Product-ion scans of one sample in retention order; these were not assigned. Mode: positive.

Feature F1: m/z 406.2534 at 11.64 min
Product m/z;RA
85.028;48
109.116;12
127.035;25
131.000;9
154.045;13
162.971;11
202.093;9
204.016;10
208.958;9
256.036;9
263.259;15
384.236;10
385.740;100
386.240;26
386.744;31
387.231;14
387.734;19
394.745;89
395.237;22
395.744;51
396.241;16
406.249;26

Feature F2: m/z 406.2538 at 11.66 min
Product m/z;RA
127.037;9
133.972;9
145.048;29
171.009;7
172.027;8
185.052;7
206.029;11
304.038;7
365.734;7
384.238;29
385.739;62
386.238;17
386.464;7
386.726;8
387.243;8
394.351;7
394.746;100
395.248;22
395.705;8
395.745;18
396.253;9
396.755;9

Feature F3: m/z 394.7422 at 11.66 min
Product m/z;RA
81.069;9
103.050;11
111.113;12
166.042;10
237.027;10
333.825;17
339.832;13
346.825;10
350.179;12
366.238;10
368.745;17
371.819;11
376.754;100
376.800;13
376.990;12
377.252;74
377.760;28
385.768;12
386.259;9
386.759;12
393.168;12
393.225;13

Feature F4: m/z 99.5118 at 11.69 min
Product m/z;RA
88.005;44
89.003;51
92.946;38
97.009;100

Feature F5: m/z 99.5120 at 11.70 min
Product m/z;RA
87.996;35
91.008;26
97.009;100
98.005;17

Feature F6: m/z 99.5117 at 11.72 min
Product m/z;RA
88.002;6
97.010;100
99.513;43

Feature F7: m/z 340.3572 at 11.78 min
Product m/z;RA
80.948;8
81.068;8
146.085;6
164.999;8
241.819;8
244.909;8
264.886;7
269.262;6
281.148;9
298.303;4
307.093;4
310.838;7
338.106;10
338.205;4
338.299;9
338.349;7
340.357;100

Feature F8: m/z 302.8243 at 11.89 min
Product m/z;RA
133.957;42
162.907;100
177.053;42
207.213;34
211.891;54
221.885;24
246.219;56
262.830;32
267.150;30
284.829;82
296.102;68
300.898;32

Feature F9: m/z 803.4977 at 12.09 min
Product m/z;RA
127.031;2
184.074;6
185.127;3
259.091;3
261.226;4
335.149;7
335.254;5
338.232;3
410.183;3
497.305;14
519.293;5
520.293;3
521.293;14
553.239;3
720.499;3
799.522;100
800.089;3
800.188;5
800.258;2
800.531;38
801.537;10
803.505;11

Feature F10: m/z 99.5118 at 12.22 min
Product m/z;RA
88.005;37
92.939;14
97.008;100

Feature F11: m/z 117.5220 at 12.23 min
Product m/z;RA
76.931;100
94.941;43
115.963;73

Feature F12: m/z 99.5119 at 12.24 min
Product m/z;RA
88.004;100
93.956;15
93.968;14
94.953;20
97.010;74
97.999;32

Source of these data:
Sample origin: Citrus sinensis
Mass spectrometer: maXis 4G
Preparation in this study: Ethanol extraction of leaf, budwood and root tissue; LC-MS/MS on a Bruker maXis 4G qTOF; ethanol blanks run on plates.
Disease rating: 2.5
Extract: ethanol
Genotype: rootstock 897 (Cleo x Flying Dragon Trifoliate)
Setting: orchard grove
Strain: Ruby Red scion
Material: Roots
Study: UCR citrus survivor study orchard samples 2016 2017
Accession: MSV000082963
